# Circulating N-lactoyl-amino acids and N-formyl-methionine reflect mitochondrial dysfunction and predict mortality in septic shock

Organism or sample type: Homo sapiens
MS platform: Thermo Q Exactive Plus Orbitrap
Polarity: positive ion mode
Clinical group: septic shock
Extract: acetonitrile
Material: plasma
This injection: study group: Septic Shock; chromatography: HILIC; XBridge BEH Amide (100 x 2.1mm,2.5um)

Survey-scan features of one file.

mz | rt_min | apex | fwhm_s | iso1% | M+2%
416.184 | 4.19 | 1.6e5 | 6 | - | -
287.160 | 4.19 | 1.3e5 | 10 | - | -
784.581 | 4.19 | 1.3e5 | 14 | 39 | -
268.090 | 4.19 | 1.3e5 | 6 | - | -
323.160 | 4.19 | 1.1e5 | 9 | - | -
276.070 | 4.19 | 8.3e4 | 5 | - | -
191.081 | 4.19 | 7.8e4 | 8 | - | -
169.061 | 4.19 | 7.2e4 | 17 | - | -
363.126 | 4.21 | 8.3e4 | 5 | - | -
126.066 | 4.21 | 6.5e4 | 20 | - | -
86.091 | 4.21 | 5.3e4 | 7 | - | -
363.162 | 4.23 | 5.4e5 | 6 | 21 | -
407.188 | 4.23 | 2.9e5 | 5 | - | -
479.202 | 4.23 | 2.4e5 | 13 | 18 | -
341.180 | 4.23 | 1.9e5 | 6 | - | -
655.297 | 4.23 | 1.8e5 | 12 | - | -
223.020 | 4.23 | 1.2e5 | 7 | - | -
597.409 | 4.23 | 9.4e4 | 6 | - | -
180.102 | 4.23 | 9.0e4 | 11 | - | -
234.024 | 4.23 | 8.7e4 | 7 | - | -
210.079 | 4.23 | 5.5e4 | 6 | - | -
142.122 | 4.23 | 4.6e4 | 23 | - | -
142.061 | 4.23 | 4.4e4 | 25 | - | -
319.136 | 4.25 | 8.8e5 | 6 | - | -
176.066 | 4.25 | 7.6e5 | 7 | - | -
115.087 | 4.25 | 5.7e5 | 5 | - | -
199.001 | 4.25 | 5.3e5 | 5 | - | -
173.128 | 4.25 | 2.6e5 | 8 | - | -
146.118 | 4.25 | 1.2e5 | 11 | - | -
190.107 | 4.25 | 8.9e4 | 7 | - | -
761.301 | 4.25 | 7.7e4 | 8 | - | -
188.092 | 4.25 | 7.6e4 | 7 | - | -
217.068 | 4.25 | 7.5e4 | 11 | - | -
335.110 | 4.25 | 6.4e4 | 5 | - | -
136.062 | 4.25 | 5.9e4 | 27 | - | -
75.031 | 4.25 | 5.8e4 | 6 | - | -
243.134 | 4.25 | 4.7e4 | 8 | - | -
214.089 | 4.25 | 3.9e4 | 20 | - | -
297.154 | 4.27 | 5.4e5 | 7 | 15 | -
366.187 | 4.27 | 2.6e5 | 7 | - | -
235.092 | 4.27 | 8.7e4 | 6 | - | -
97.076 | 4.27 | 6.6e4 | 21 | - | -
156.077 | 4.27 | 6.2e4 | 25 | - | -
153.090 | 4.27 | 6.0e4 | 13 | - | -
173.092 | 4.27 | 5.5e4 | 6 | - | -
284.170 | 4.27 | 4.7e4 | 5 | - | -
181.037 | 4.27 | 4.0e4 | 6 | - | -
285.122 | 4.27 | 3.8e4 | 6 | - | -
273.048 | 4.29 | 7.4e5 | 7 | 9 | -
558.162 | 4.29 | 5.2e5 | 10 | 26 | 5
176.029 | 4.29 | 5.0e5 | 5 | - | -
132.110 | 4.29 | 3.2e5 | 8 | - | -
427.207 | 4.29 | 2.9e5 | 7 | 19 | -
329.127 | 4.29 | 2.7e5 | 5 | - | -
90.055 | 4.29 | 1.9e5 | 8 | - | -
667.274 | 4.29 | 1.9e5 | 6 | 36 | -
594.233 | 4.29 | 1.7e5 | 10 | 40 | -
192.102 | 4.29 | 1.2e5 | 6 | - | -
230.139 | 4.29 | 1.2e5 | 10 | - | -
181.046 | 4.29 | 1.1e5 | 5 | - | -
187.057 | 4.29 | 1.1e5 | 7 | - | -
371.032 | 4.29 | 9.8e4 | 7 | - | -
674.373 | 4.29 | 8.0e4 | 4 | - | -
165.063 | 4.29 | 6.9e4 | 8 | - | -
286.114 | 4.29 | 6.5e4 | 7 | - | -
574.136 | 4.29 | 6.1e4 | 6 | - | -
565.261 | 4.29 | 5.5e4 | 7 | - | -
93.065 | 4.29 | 5.4e4 | 8 | - | -
355.207 | 4.29 | 4.9e4 | 5 | - | -
355.263 | 4.29 | 4.7e4 | 6 | - | -
183.076 | 4.29 | 4.7e4 | 19 | - | -
130.159 | 4.29 | 4.4e4 | 20 | - | -
395.195 | 4.29 | 3.7e4 | 11 | - | -
159.076 | 4.29 | 3.6e4 | 17 | - | -
275.110 | 4.31 | 7.6e5 | 6 | 11 | 13
190.155 | 4.31 | 6.1e5 | 7 | - | -
283.032 | 4.31 | 4.2e5 | 8 | - | -
225.084 | 4.31 | 3.7e5 | 6 | - | -
289.040 | 4.31 | 3.4e5 | 7 | 12 | -
203.102 | 4.31 | 3.1e5 | 5 | - | -
580.144 | 4.31 | 1.5e5 | 10 | 29 | -
223.108 | 4.31 | 1.4e5 | 7 | - | -
132.066 | 4.31 | 1.1e5 | 7 | - | -
533.109 | 4.31 | 1.1e5 | 6 | - | -
311.181 | 4.31 | 1.1e5 | 5 | - | -
209.056 | 4.31 | 1.1e5 | 6 | - | -
88.039 | 4.31 | 8.0e4 | 7 | - | -
334.197 | 4.31 | 6.8e4 | 5 | - | -
305.014 | 4.31 | 6.4e4 | 5 | - | -
245.077 | 4.33 | 2.6e5 | 7 | - | -
207.123 | 4.33 | 6.4e4 | 6 | - | -
263.139 | 4.35 | 4.5e5 | 7 | 13 | -
241.069 | 4.35 | 3.2e5 | 6 | 20 | -
481.132 | 4.35 | 2.7e5 | 10 | 20 | -
546.254 | 4.35 | 2.1e5 | 7 | 27 | -
473.063 | 4.35 | 1.7e5 | 7 | - | -
551.209 | 4.35 | 1.3e5 | 10 | - | -
606.348 | 4.35 | 1.2e5 | 10 | 26 | -
503.113 | 4.35 | 1.0e5 | 7 | - | -
96.081 | 4.35 | 9.4e4 | 7 | - | -
